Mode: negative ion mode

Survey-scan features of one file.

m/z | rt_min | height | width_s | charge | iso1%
126.907 | 0.91 | 8.9e1 | 4 | - | -
415.152 | 0.91 | 7.3e1 | 3 | - | -
565.051 | 0.92 | 6.7e2 | 14 | 1 | 19
318.744 | 0.92 | 7.9e1 | 2 | - | -
575.014 | 0.93 | 2.6e2 | 6 | - | -
232.889 | 0.93 | 2.3e2 | 10 | - | -
262.060 | 0.93 | 2.0e2 | 3 | - | -
197.918 | 0.93 | 1.8e2 | 6 | - | -
921.118 | 0.93 | 7.5e1 | 4 | - | -
404.103 | 0.94 | 1.9e3 | 3 | - | -
405.112 | 0.94 | 2.9e2 | 2 | - | -
820.157 | 0.94 | 1.9e2 | 3 | 1 | 60
945.132 | 0.94 | 1.1e2 | 5 | - | -
261.074 | 0.94 | 8.1e1 | 6 | - | -
194.933 | 0.94 | 7.0e1 | 8 | - | -
535.043 | 0.94 | 6.2e1 | 13 | - | -
135.922 | 0.94 | 5.8e1 | 3 | - | -
1264.241 | 0.94 | 5.1e1 | 3 | - | -
439.077 | 0.95 | 3.7e3 | 3 | - | -
422.023 | 0.95 | 2.2e3 | 3 | - | -
601.132 | 0.95 | 2.0e3 | 3 | 1 | 23
566.157 | 0.95 | 1.8e3 | 3 | - | -
341.104 | 0.95 | 1.6e3 | 3 | - | -
377.085 | 0.95 | 1.0e3 | 2 | - | -
683.228 | 0.95 | 9.0e2 | 2 | 1 | 28
1161.275 | 0.95 | 7.2e2 | 2 | 1 | 44
943.258 | 0.95 | 5.8e2 | 2 | - | -
337.080 | 0.95 | 5.8e2 | 3 | 1 | 16
440.089 | 0.95 | 5.5e2 | 2 | - | -
189.005 | 0.95 | 5.0e2 | 2 | - | -
539.140 | 0.95 | 4.6e2 | 3 | - | -
379.086 | 0.95 | 4.5e2 | 3 | - | -
782.206 | 0.95 | 4.2e2 | 2 | - | -
423.032 | 0.95 | 4.0e2 | 3 | - | -
531.122 | 0.95 | 3.9e2 | 2 | - | -
209.067 | 0.95 | 3.8e2 | 2 | - | -
424.027 | 0.95 | 3.8e2 | 3 | - | -
1503.397 | 0.95 | 3.4e2 | 2 | - | -
746.238 | 0.95 | 3.0e2 | 2 | - | -
342.115 | 0.95 | 3.0e2 | 3 | - | -
